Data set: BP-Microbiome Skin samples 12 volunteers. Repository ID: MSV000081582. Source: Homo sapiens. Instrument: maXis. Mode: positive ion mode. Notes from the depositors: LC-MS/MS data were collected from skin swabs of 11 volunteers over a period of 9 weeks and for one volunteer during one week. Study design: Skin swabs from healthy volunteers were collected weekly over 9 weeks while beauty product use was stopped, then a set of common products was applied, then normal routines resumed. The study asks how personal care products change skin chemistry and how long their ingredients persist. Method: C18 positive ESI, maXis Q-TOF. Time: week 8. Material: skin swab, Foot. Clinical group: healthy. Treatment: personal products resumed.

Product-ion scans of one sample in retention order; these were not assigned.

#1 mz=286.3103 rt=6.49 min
111.1171:31.2
155.1393:26.6
198.1297:30.6
218.9241:18.5
229.0028:23.7
235.1992:17.3
244.8976:22.0
253.2191:39.9
269.1375:44.5
269.2466:31.8
269.2941:19.1
269.9535:22.5
271.2222:21.4
283.8994:8.7
286.3076:100.0

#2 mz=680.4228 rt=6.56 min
123.0385:53.0
128.0724:54.7
139.1175:52.1
141.0917:53.0
173.0999:53.0
176.9633:57.3
179.1065:52.1
183.1517:49.6
203.1562:50.4
222.1362:49.6
227.1730:48.7
231.1263:53.0
337.1017:50.4
455.2791:47.0
600.4647:98.3
602.4810:53.0
616.3691:50.4
639.9697:57.3
647.4494:59.8
665.4283:48.7
678.1910:58.1
678.4816:100.0

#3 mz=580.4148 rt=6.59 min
111.0418:56.8
124.0837:39.0
169.0981:38.1
172.1309:39.8
201.1437:41.5
243.1494:48.3
273.1871:39.0
301.1378:49.1
302.1162:48.3
307.0949:34.7
365.1539:43.2
366.1308:35.6
371.2429:57.6
402.2531:35.6
425.8415:35.6
480.7971:39.0
515.3665:50.0
543.3602:50.8
547.3853:37.3
571.9042:52.5
572.4069:50.0
580.4232:100.0

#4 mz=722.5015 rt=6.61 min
133.0809:86.1
178.1288:34.4
184.0702:50.3
186.1013:38.4
191.1109:70.2
203.0626:32.4
208.1191:32.4
211.1326:42.4
245.1217:33.1
267.1227:41.7
291.2180:36.4
349.1877:32.4
448.1219:37.1
455.2874:45.0
467.0828:34.4
479.3292:32.4
522.7668:33.8
561.5543:31.1
623.2580:31.1
703.4208:31.1
713.9680:34.4
722.5023:100.0

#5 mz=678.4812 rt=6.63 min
107.8577:24.2
119.0861:30.3
121.0641:28.9
133.0834:29.4
163.0751:33.6
163.1538:34.6
191.1027:27.5
241.1973:28.0
247.2047:27.0
274.1769:38.9
291.2340:25.1
337.2519:33.2
379.1539:24.6
403.2065:24.6
403.2504:26.1
443.2159:26.1
625.4236:27.0
655.8018:30.8
661.4086:25.6
675.4549:28.4
676.4886:27.0
678.4747:100.0

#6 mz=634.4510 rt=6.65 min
89.0628:21.2
91.0549:22.4
133.0850:29.4
160.1210:17.4
163.1157:20.0
165.0970:24.4
171.1073:15.6
177.1193:16.5
184.0771:16.5
223.1416:17.1
247.2090:17.1
254.1482:20.0
291.2315:16.5
327.2043:15.9
341.2024:17.1
379.0965:19.4
380.1500:15.9
617.4369:22.6
618.4302:17.4
629.7213:14.4
631.6833:16.8
634.4589:100.0

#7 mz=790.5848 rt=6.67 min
113.1358:43.1
131.0728:23.1
133.0902:29.2
135.0906:23.1
140.0686:26.4
159.1087:29.2
176.1074:23.1
177.1124:32.4
228.1282:24.5
229.1593:26.9
251.1243:24.1
253.0907:25.5
266.1487:24.1
298.8801:25.0
308.2174:22.7
324.0761:23.6
439.2237:23.6
467.2199:26.4
473.2896:23.1
479.2201:27.3
480.2782:22.7
790.5868:100.0

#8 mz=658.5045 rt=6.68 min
89.0609:31.2
97.1048:54.2
127.1516:28.8
149.1298:35.1
155.1467:31.2
177.1180:27.3
209.1124:33.2
217.1950:25.9
239.1054:25.9
257.1136:28.8
297.1094:27.8
301.0872:29.8
358.2275:28.3
365.1308:29.3
426.3541:31.2
511.3168:29.3
576.4033:27.8
631.8929:25.9
641.4870:31.2
655.3872:34.2
656.5042:44.9
658.5091:100.0

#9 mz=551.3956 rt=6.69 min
85.1024:37.2
102.0680:35.5
124.0836:43.0
164.1125:43.6
171.0787:36.0
176.9738:45.3
177.1096:61.0
181.1207:35.5
213.2290:36.6
265.2188:37.2
279.7314:34.9
336.2668:39.5
371.2225:45.3
428.2609:33.7
470.2845:41.3
517.3176:39.0
542.8793:100.0
543.3821:98.8
545.3514:61.0
545.8558:36.6
548.3538:39.5
549.3914:43.0

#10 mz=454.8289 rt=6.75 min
89.0590:45.8
90.0627:50.8
99.1172:47.5
123.1156:58.5
133.0851:60.2
150.1342:47.5
177.1193:77.1
179.1117:47.5
193.1278:56.8
199.1384:71.2
208.1305:55.1
213.2173:79.6
265.1671:56.8
280.2370:46.6
315.1806:46.6
377.3336:100.0
386.1776:46.6
388.2391:46.6
426.2968:51.7
440.3286:51.7
452.1707:45.8
453.3251:68.7

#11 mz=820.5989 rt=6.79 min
89.0628:10.3
107.0829:12.4
113.1296:9.4
121.0641:12.2
133.0843:25.8
145.1033:14.8
177.1107:10.3
217.1630:12.1
256.8589:10.1
257.2465:17.5
271.1439:12.8
288.0547:9.7
327.2106:9.0
383.1929:13.3
423.2365:10.6
467.2977:9.4
599.7612:9.4
615.4118:9.7
711.0655:11.4
757.5487:10.1
803.5643:35.3
820.5945:100.0

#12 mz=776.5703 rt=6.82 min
89.0591:17.9
97.0990:10.3
133.0839:11.2
161.1171:17.8
184.0730:9.2
221.1329:10.0
250.8222:10.0
255.0937:11.5
295.2314:10.3
353.6522:10.1
355.9588:9.8
356.3527:9.2
383.1912:8.7
438.1457:8.9
505.3562:10.6
541.3464:9.5
699.3355:10.1
759.5422:15.3
760.5449:9.3
773.4610:9.3
774.5765:9.8
776.5704:100.0

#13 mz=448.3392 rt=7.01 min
85.0988:36.4
111.1151:36.4
128.0769:32.2
135.0815:34.3
155.0974:35.7
183.2298:33.6
192.1375:35.7
241.0523:39.2
243.1495:38.5
257.2445:32.9
259.1643:42.0
282.2708:42.0
287.1816:42.7
340.2080:100.0
340.7071:33.6
348.7236:39.2
351.1973:36.4
413.1265:32.9
439.8326:32.9
440.3241:46.9
442.3084:37.1
445.3383:36.4

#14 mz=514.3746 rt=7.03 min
89.0621:52.0
90.9754:39.5
99.0837:44.7
124.0828:47.4
127.1091:38.2
134.0845:49.3
144.0779:45.4
177.1141:43.4
187.0029:38.8
243.1493:53.3
334.6578:44.1
353.2748:40.8
370.7289:44.7
387.7421:46.0
410.1984:57.2
453.3682:42.8
495.3874:50.0
496.3872:54.6
497.3311:38.8
505.8720:100.0
507.3873:39.5
514.3718:58.5

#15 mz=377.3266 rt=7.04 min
107.0665:34.4
113.0450:61.7
113.1275:33.6
133.0811:60.9
151.0955:47.7
161.8615:33.6
177.1141:33.6
178.1182:43.8
185.0209:32.0
195.1246:75.8
200.0738:29.7
202.0498:32.8
203.1788:39.8
219.1008:32.0
242.9046:34.4
250.8978:55.5
303.2126:38.3
309.9583:39.8
360.2549:42.2
375.2988:55.5
375.3670:33.6
377.3302:100.0

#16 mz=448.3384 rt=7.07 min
86.1067:44.3
127.1495:38.1
131.0684:53.4
146.1037:33.0
151.1029:33.5
166.0906:33.5
177.1107:51.1
179.1305:34.1
243.1495:40.3
320.7426:43.2
340.2032:100.0
345.2392:34.7
351.2167:44.9
369.2906:86.4
370.2965:36.4
431.2946:43.2
439.8233:64.2
440.0245:33.5
440.3165:33.5
440.8357:36.4
442.2924:42.0
444.0913:38.1

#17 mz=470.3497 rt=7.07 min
89.0615:48.7
124.0837:50.6
133.0859:96.7
162.1348:52.6
199.1302:42.1
215.1785:46.7
243.1526:37.5
265.1673:48.0
298.1729:50.6
304.8800:35.5
362.2159:40.1
362.7269:42.8
370.7317:44.1
397.2849:42.8
398.0896:44.1
399.2328:36.2
442.2876:41.5
455.2750:39.5
461.8307:38.2
462.3341:100.0
462.8619:46.0
464.3257:42.1

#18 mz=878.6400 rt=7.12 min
89.0609:100.0
125.0933:74.0
133.0834:55.2
163.1056:56.2
177.1140:69.8
231.1892:52.1
277.2003:53.1
326.9348:62.5
350.2546:55.2
385.1744:54.2
396.2393:64.6
398.2084:53.1
449.2883:77.1
459.3090:66.7
475.1861:58.3
477.2945:52.1
536.1921:53.1
597.3099:53.1
643.3130:64.6
677.4662:55.2
827.6919:66.7
878.6361:67.7

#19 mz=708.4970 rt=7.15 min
129.0505:15.8
133.0833:14.5
184.0782:11.3
186.9184:11.8
199.1524:17.7
245.1402:19.3
275.1222:11.3
301.1527:13.7
327.1503:13.1
338.0151:19.0
351.2000:11.5
429.2363:13.4
440.9418:11.8
453.2364:11.8
591.3630:13.9
637.4117:14.5
667.9478:13.9
677.4243:12.3
704.5505:12.3
705.4410:12.6
705.5336:16.6
708.4904:100.0

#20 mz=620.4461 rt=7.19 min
93.0711:22.0
163.0744:36.9
201.1240:20.0
207.0994:20.3
218.1984:19.0
256.1775:19.3
278.1081:16.9
292.9202:17.6
315.1808:17.3
331.9467:18.6
393.2613:19.3
393.9831:21.4
442.1620:20.3
455.7967:18.3
467.2934:16.6
495.1699:18.0
537.1318:18.0
564.0917:18.3
613.1652:19.0
617.4948:24.7
618.3398:18.0
620.4413:100.0

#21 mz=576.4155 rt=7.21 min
83.0463:14.5
107.0705:19.4
123.0848:16.9
135.0930:16.1
173.0841:15.3
209.1298:13.4
233.1156:15.3
245.1436:15.6
317.1567:15.6
337.1059:19.1
347.0142:13.9
369.2527:13.9
376.2108:18.6
397.3372:21.3
398.3491:15.0
415.3495:17.2
444.2755:14.5
496.4336:20.8
516.3506:15.3
573.4759:16.7
573.5216:18.6
576.4177:100.0

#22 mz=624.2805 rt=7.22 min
127.1517:20.5
158.9835:21.5
163.0760:100.0
185.1507:18.8
187.1061:20.1
192.1043:21.9
243.9374:18.4
257.1648:20.1
259.1579:22.9
277.1640:25.0
283.2703:19.1
326.9959:24.7
348.2670:19.1
351.2673:20.5
352.3113:24.3
352.9048:18.8
373.2631:22.6
481.2854:22.6
490.3157:18.4
545.3992:22.2
608.4240:24.0
622.3640:19.1

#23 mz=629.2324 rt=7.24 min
133.0836:35.0
179.1091:23.9
205.1101:27.4
217.0809:24.9
225.1207:32.0
231.0561:27.4
284.1977:27.4
295.2428:32.0
311.2964:28.9
325.2690:24.4
339.2444:24.9
383.2999:25.4
390.2707:23.9
393.3439:24.9
409.1294:40.1
429.3669:33.5
468.2390:27.4
523.3123:27.4
547.4594:33.0
622.9351:41.6
627.4984:25.9
629.2310:100.0

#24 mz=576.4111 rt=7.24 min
102.0680:35.3
117.0922:29.0
123.1156:37.8
133.0882:37.3
165.1225:29.0
177.1127:35.3
195.0721:29.0
208.1391:27.5
271.1928:25.4
289.2266:39.9
319.2595:30.6
397.3503:42.0
398.3511:45.1
459.7776:28.5
479.3923:25.4
485.8447:25.9
496.4161:100.0
497.4193:40.9
501.3584:39.4
541.3970:26.9
573.6595:33.2
576.4185:86.6

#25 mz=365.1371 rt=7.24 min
103.0404:18.4
109.0979:23.3
175.1485:22.9
243.0966:19.2
253.0909:21.2
258.8506:18.4
278.7979:11.4
302.1679:17.6
306.1897:18.0
314.0558:2.4
327.2655:15.1
344.1714:16.3
345.7414:22.4
348.3188:13.9
349.2136:26.1
349.2953:16.3
360.4434:11.8
363.1886:17.1
365.1378:100.0

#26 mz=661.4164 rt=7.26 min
113.1464:32.5
121.0991:30.7
137.0943:33.1
148.1241:33.1
167.0362:32.5
215.1317:36.7
230.2018:33.7
275.1883:34.3
282.1671:32.5
304.8936:34.3
349.2049:31.9
380.7200:30.7
409.3329:31.3
422.3697:35.5
457.3936:47.0
476.2787:33.7
478.2634:37.4
598.5348:37.4
603.3204:44.6
620.7690:34.3
659.5067:39.2
661.4111:100.0

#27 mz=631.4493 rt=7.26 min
89.0628:34.3
133.0850:66.8
155.0973:36.5
189.1319:32.6
194.1264:33.7
207.1337:32.1
217.1043:32.6
286.2860:29.8
289.2063:30.9
296.2263:34.8
299.1140:30.9
355.3101:36.5
363.0182:33.7
385.1665:32.6
409.1299:30.9
447.2721:37.6
521.2724:37.6
623.4422:34.8
628.4608:34.3
629.2365:100.0
629.4147:41.4
631.4553:30.4

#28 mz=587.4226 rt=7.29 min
80.0503:66.3
89.0620:80.4
123.0826:48.6
133.0857:62.6
144.0731:54.2
177.1141:53.2
199.1105:48.6
230.1476:57.9
231.0865:57.9
254.1357:100.0
330.2971:50.5
411.3344:62.6
452.8560:57.9
484.3213:54.2
489.8273:58.9
526.3638:55.1
568.0599:51.4
574.7554:52.3
579.4100:97.2
582.3773:57.0
584.4312:52.3
587.4210:84.1

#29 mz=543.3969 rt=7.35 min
91.0550:57.7
117.0923:47.8
133.0853:95.5
221.1447:48.7
271.1111:52.2
295.6859:51.4
309.7027:56.7
315.2408:51.4
331.1973:54.9
367.2538:49.6
415.8300:58.5
436.7985:76.6
436.8650:60.4
440.2454:57.7
449.3538:53.2
450.3340:48.7
519.0012:51.4
527.3768:52.2
534.8796:100.0
537.3586:50.4
541.4186:64.0
541.7858:71.2

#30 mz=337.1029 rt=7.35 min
95.0835:48.9
191.0835:59.0
278.8954:36.0
283.1766:11.5
296.2604:4.3
301.2461:33.8
317.9999:36.7
318.7945:36.0
321.3088:30.9
331.2009:30.9
335.1597:14.4
335.2580:79.2
337.1068:100.0

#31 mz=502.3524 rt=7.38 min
80.0539:57.5
83.0844:64.2
87.0445:52.5
89.0583:100.0
127.1472:52.5
131.0714:50.8
133.0902:83.3
154.1013:52.5
171.1048:56.7
199.1273:55.0
254.1381:55.0
309.1958:55.8
369.2147:60.0
373.2210:65.8
384.2305:86.7
401.7589:60.8
461.3820:54.2
490.8531:80.0
491.3481:62.5
491.8536:55.8
493.3328:91.7
493.8360:56.7

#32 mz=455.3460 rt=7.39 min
89.0601:97.5
99.1175:64.0
102.0691:54.1
113.0873:45.3
117.0962:50.9
125.0978:42.8
133.0854:100.0
141.0703:42.2
164.1126:46.0
177.1157:46.0
198.2350:46.0
210.1171:41.0
221.1372:56.5
241.2514:68.9
265.1641:60.9
334.2033:42.2
340.2071:98.1
351.1954:49.1
416.8076:41.0
446.8385:64.6
447.3317:54.6
449.3044:95.7

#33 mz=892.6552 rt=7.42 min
131.0730:18.5
133.0858:31.6
135.1069:18.5
177.1125:46.6
177.1327:17.6
267.1847:22.7
285.2748:21.5
301.1704:16.4
337.0222:17.6
408.2722:16.4
411.3105:17.6
418.2742:16.7
425.2758:16.4
449.3013:19.4
459.2880:19.1
488.3328:18.2
491.2938:16.7
677.4202:17.9
746.9988:21.2
803.5305:16.4
890.6438:16.7
892.6576:100.0

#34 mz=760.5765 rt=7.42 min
89.0666:10.0
110.1429:12.5
117.0932:13.8
127.1473:13.1
133.0849:19.0
177.1084:10.8
178.1528:11.0
184.0704:10.8
219.0833:9.6
235.1355:11.2
237.7521:10.6
242.2576:10.2
243.1186:10.0
300.2052:12.7
432.3026:11.9
449.2760:11.7
739.4387:10.4
742.4473:9.8
743.5483:23.5
745.5945:11.2
757.4726:21.2
760.5756:100.0

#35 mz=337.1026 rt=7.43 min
155.8659:48.1
181.1985:5.8
311.1916:43.3
319.0077:59.6
319.2811:24.0
321.3197:38.5
335.2982:41.4
337.1035:100.0

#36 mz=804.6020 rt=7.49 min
89.0599:45.5
97.1010:47.6
117.0923:42.7
127.1472:44.1
131.0729:51.0
133.0811:40.6
162.1145:40.6
175.1512:45.5
177.1114:43.4
255.0556:37.8
256.8174:45.5
259.1675:38.5
265.1672:44.1
286.2896:41.3
288.9124:37.8
326.1339:39.2
344.8735:37.8
401.1574:37.8
401.2888:50.3
439.3199:38.5
511.2724:46.9
804.5992:100.0

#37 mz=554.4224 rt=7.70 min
87.0445:35.3
117.0950:48.0
151.1101:25.0
159.1189:29.4
196.1649:27.4
221.1418:40.7
279.1931:28.4
279.2330:26.5
285.2008:25.5
319.2277:30.4
327.2225:29.4
346.2149:25.5
349.2286:30.4
367.3224:26.0
449.2041:25.5
525.2516:26.5
529.4789:35.3
534.2285:26.5
537.4341:41.2
551.3530:25.5
552.3871:30.9
554.4250:100.0

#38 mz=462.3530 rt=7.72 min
82.9449:43.0
125.0955:46.4
133.0903:49.0
177.1123:77.5
187.1469:37.7
188.1016:41.1
210.1170:87.4
223.1357:39.7
232.1256:47.7
309.1922:38.4
340.2057:70.8
343.3173:40.4
344.9362:48.3
351.1995:42.4
351.7071:55.0
371.1958:37.7
441.2595:40.4
443.1957:40.4
443.3374:42.4
453.8409:100.0
456.8073:86.1
456.8498:49.7

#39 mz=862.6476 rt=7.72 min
115.0736:18.8
133.0865:36.8
155.1741:20.2
163.1107:18.8
177.1111:50.4
184.2267:20.2
209.1557:20.6
223.1446:22.4
266.1716:18.0
292.1687:24.6
315.1137:21.0
371.2380:25.7
442.2874:40.4
503.3173:23.9
505.8747:20.6
562.3507:20.2
734.8127:18.4
749.4126:19.1
773.3111:21.0
844.0084:19.1
844.5456:20.2
862.6456:100.0

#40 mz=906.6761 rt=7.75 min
107.0870:40.7
133.0834:83.2
169.1912:42.5
183.1060:50.4
291.2249:67.2
325.2442:54.9
329.2394:68.2
404.9209:52.2
427.2047:58.4
446.2514:42.5
452.0569:44.2
462.7324:44.2
569.3116:41.6
582.7805:50.4
588.3703:45.1
657.2742:42.5
714.6802:46.0
725.5253:46.0
768.9834:44.2
770.0201:51.3
902.5347:44.2
906.6700:100.0

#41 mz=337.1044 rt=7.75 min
87.0426:32.6
100.0755:36.4
124.1214:31.5
125.0933:31.5
132.9894:31.0
143.1107:19.0
157.0868:31.0
162.9001:27.2
297.9327:3.3
319.0288:10.9
319.2845:20.1
335.3018:26.6
337.1011:100.0

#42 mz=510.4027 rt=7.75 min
89.0629:23.7
111.1193:26.5
131.1094:29.2
133.0844:35.6
159.1014:26.0
183.2163:23.3
211.1240:24.7
241.0709:27.9
283.1736:42.9
309.2657:21.9
331.2661:23.3
337.1024:23.7
345.0766:21.0
449.3054:22.4
465.3722:37.0
465.4175:27.9
473.3204:26.5
493.4127:58.9
494.4071:34.7
503.3562:32.9
508.3952:30.6
510.4008:100.0

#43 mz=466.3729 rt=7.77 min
85.0640:26.2
133.0824:25.2
135.1139:27.1
140.0712:28.5
148.0711:21.5
184.8912:21.5
221.1463:27.6
239.1502:36.0
267.1750:22.9
307.2415:22.4
334.1017:22.4
410.3233:26.2
421.2311:22.0
421.3527:27.1
422.3526:29.4
431.3530:22.4
449.3182:21.5
449.3893:26.2
450.3892:28.0
451.2122:24.8
451.3769:29.0
466.3707:100.0

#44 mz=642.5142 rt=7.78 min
86.0975:57.6
119.0863:52.2
161.0835:57.6
175.1513:58.7
183.1034:48.9
211.0634:62.0
297.2469:47.8
317.1711:53.3
323.2755:52.2
375.0977:48.9
395.3616:47.8
438.3458:59.8
453.3310:50.0
559.4105:100.0
588.7371:63.0
608.4637:53.3
620.4131:54.3
625.3845:58.7
625.4789:52.2
627.1157:52.2
639.4371:50.0
642.5213:81.5

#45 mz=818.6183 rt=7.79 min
99.1154:16.0
125.0600:16.6
125.0912:17.5
133.0856:27.4
173.1104:16.6
177.1089:16.3
189.1020:16.9
217.0899:22.2
221.1389:18.8
269.1901:15.7
292.2029:20.0
293.2254:16.0
309.1959:15.7
331.2265:17.5
413.3369:19.4
461.2798:18.8
533.3332:20.9
703.4372:15.7
777.5021:18.5
802.0042:20.6
815.5328:16.9
818.6173:100.0

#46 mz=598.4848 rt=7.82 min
89.0599:29.7
93.0692:29.7
108.0850:28.6
109.1021:25.4
133.0870:55.1
140.0687:29.7
146.1060:30.8
177.1125:53.5
192.1595:35.1
253.1506:37.3
262.1974:34.6
265.1542:32.4
298.1350:27.0
300.2980:29.7
318.2090:28.6
409.2727:32.4
497.3486:31.9
508.4533:29.7
581.4547:52.4
583.4332:28.6
596.3582:27.6
598.4798:100.0

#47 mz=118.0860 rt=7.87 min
117.9824:13.9
118.0877:100.0

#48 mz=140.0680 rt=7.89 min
86.9796:13.9
96.0812:7.3
114.0873:11.4
140.0683:100.0

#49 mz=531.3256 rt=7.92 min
175.1538:28.1
176.8232:30.3
185.1290:24.2
191.1797:26.0
201.0479:22.9
203.1448:26.0
205.1302:33.8
213.1246:29.4
219.0626:67.1
219.1408:24.2
227.1243:22.9
237.1475:43.7
253.1669:26.4
271.2061:29.9
275.0883:35.9
314.2604:27.7
325.2885:28.1
435.3332:23.8
495.3400:29.0
513.3550:55.0
529.3619:35.5
531.3291:100.0

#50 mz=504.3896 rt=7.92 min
129.0936:30.3
185.0777:25.4
193.0881:21.0
199.1357:23.2
201.8633:23.2
213.1142:61.6
215.2455:25.0
231.1217:91.1
232.1307:23.2
232.2180:23.2
239.2470:27.7
313.2740:22.3
314.2709:20.5
315.2832:20.5
323.2467:28.1
365.3401:20.5
454.8126:21.4
458.3765:21.0
467.3836:25.0
469.3504:100.0
469.4102:24.1
470.3569:52.2

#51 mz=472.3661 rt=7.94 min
83.0898:5.9
109.1021:6.7
140.0734:5.6
151.0930:6.4
155.1097:9.4
156.0867:6.1
197.1265:6.0
201.1436:6.0
265.1865:5.6
267.2657:6.3
298.2997:6.0
319.3803:7.8
327.2548:5.7
340.2044:7.3
348.7531:7.6
381.2827:5.8
400.0949:6.2
418.3551:5.7
452.1201:6.0
469.3884:6.4
470.3599:11.7
472.3684:100.0

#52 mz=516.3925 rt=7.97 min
89.0609:18.5
90.9772:20.4
117.0728:23.6
121.0990:17.5
135.0005:17.2
161.0959:16.6
212.1823:21.6
227.1275:44.9
243.1257:40.1
245.1393:44.9
245.2275:19.4
265.1185:16.6
313.2768:33.4
364.7891:18.5
455.3848:17.8
461.3646:24.2
481.3882:16.9
483.3667:18.2
504.8734:16.6
513.3774:17.2
514.8653:16.6
516.3939:100.0

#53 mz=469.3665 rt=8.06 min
89.0553:40.6
125.0955:48.7
135.1137:46.9
173.1495:61.3
225.1685:59.5
289.3010:52.2
324.2302:35.1
334.8176:37.8
338.8564:52.2
392.3471:38.7
409.3351:44.1
409.3852:37.8
415.2179:36.9
415.2463:57.7
441.3513:36.0
449.2335:50.4
450.3796:39.6
452.3230:43.2
460.8354:42.3
461.3476:42.3
467.3683:61.3
469.3668:100.0

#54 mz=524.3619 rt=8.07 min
126.1003:9.4
133.0834:7.4
173.0920:8.2
175.1091:7.9
181.0940:7.9
211.0914:13.0
221.1447:9.0
249.1313:8.2
271.0817:9.9
369.1649:9.0
381.3333:10.0
423.3306:7.9
441.3598:9.1
443.3040:8.2
446.1127:7.1
504.3771:8.7
507.4225:12.2
515.0551:8.7
515.8494:7.9
521.3361:23.6
522.3461:23.0
524.3614:100.0

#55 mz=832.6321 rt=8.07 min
89.0610:30.5
111.1109:16.3
133.0872:33.5
156.1836:15.5
174.1398:12.8
177.1088:15.5
244.1797:15.0
311.2896:14.2
327.2268:15.5
333.9344:15.0
335.1852:14.7
347.2365:12.8
381.1742:14.2
413.3205:17.7
506.3085:13.9
525.8212:15.0
652.6749:14.2
698.2950:13.1
788.1362:15.3
815.5972:15.5
821.2705:15.8
832.6345:100.0

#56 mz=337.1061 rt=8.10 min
101.0603:24.3
115.0959:3.5
123.1134:22.5
127.1113:26.6
152.0450:25.4
167.1416:29.6
168.0372:26.6
245.2244:26.0
255.2713:26.0
258.1539:32.0
303.3058:24.3
309.7831:21.9
335.3051:41.4
337.1049:100.0

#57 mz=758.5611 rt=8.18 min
89.0582:36.4
137.1014:35.1
205.1045:39.0
209.1155:35.1
211.2395:29.9
215.1784:35.7
233.1976:39.6
255.1921:29.9
257.1808:31.8
401.2490:49.3
420.3418:35.1
433.3735:31.2
445.2482:32.5
478.3462:29.2
491.3772:29.2
510.2839:33.1
583.3420:29.9
600.9595:43.5
685.4684:33.8
710.3925:34.4
755.0454:33.1
758.5526:100.0

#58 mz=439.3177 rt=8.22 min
90.9772:19.9
123.0781:20.4
139.1010:15.3
142.1230:25.5
170.0376:19.0
172.1308:19.0
173.0762:23.6
175.1537:29.6
241.1726:20.4
285.2275:19.4
287.7342:13.4
315.1489:15.7
324.9751:19.0
338.3114:28.2
357.2425:14.8
361.8072:13.0
385.1509:21.8
392.3510:14.4
421.3612:17.6
423.3181:18.5
437.2513:18.5
439.3113:100.0

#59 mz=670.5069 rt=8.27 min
90.9753:84.6
101.0643:96.9
117.0900:80.0
182.8961:75.3
193.0809:78.4
205.1073:80.0
233.1731:90.8
277.1969:76.9
285.2778:90.8
292.2088:89.2
303.1743:100.0
331.2152:89.2
344.7736:73.8
484.6885:98.5
509.7090:78.4
518.9692:78.4
564.3915:96.9
603.3934:75.3
621.4179:87.7
653.5006:93.8
655.4656:92.3
668.4567:81.5

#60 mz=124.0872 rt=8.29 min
123.0407:22.4
123.0936:30.1
123.8778:29.0
124.0394:35.0
124.0862:100.0

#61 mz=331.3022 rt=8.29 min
77.0028:54.5
90.0392:48.2
96.0188:43.6
124.0837:29.1
137.0827:5.5
140.0828:44.6
149.0605:100.0
162.9076:31.8
167.0491:20.0
217.0780:43.6
219.1920:48.2
226.9529:30.9
255.0492:24.5
284.8282:45.5
295.0845:49.1
301.1874:46.4
305.1714:31.8
313.2894:42.7
329.1888:75.4
329.2177:40.9
331.3050:27.3

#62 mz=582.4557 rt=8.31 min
80.9474:15.6
97.0050:19.2
133.0949:19.2
135.0999:28.4
161.0809:18.2
165.0894:15.6
195.0972:15.3
210.1055:23.6
239.1671:16.3
256.2762:16.9
312.9051:18.8
355.1866:18.2
408.7782:14.7
425.3658:16.0
495.4088:18.2
529.4561:16.0
537.4248:15.6
565.4753:17.9
566.4880:17.6
567.4110:21.7
579.4122:15.6
582.4571:100.0

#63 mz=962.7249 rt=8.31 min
115.1111:23.1
117.0928:18.5
157.1241:17.2
173.1488:18.5
187.9691:21.8
211.1095:15.2
243.1556:15.8
276.2150:17.2
285.1806:16.8
316.1133:15.5
389.2505:15.8
412.3632:20.5
420.8882:15.8
453.3300:16.8
739.7302:20.8
749.3474:15.2
759.9910:15.2
783.5276:17.2
820.5813:15.2
886.1028:20.8
923.5642:15.5
962.7377:100.0
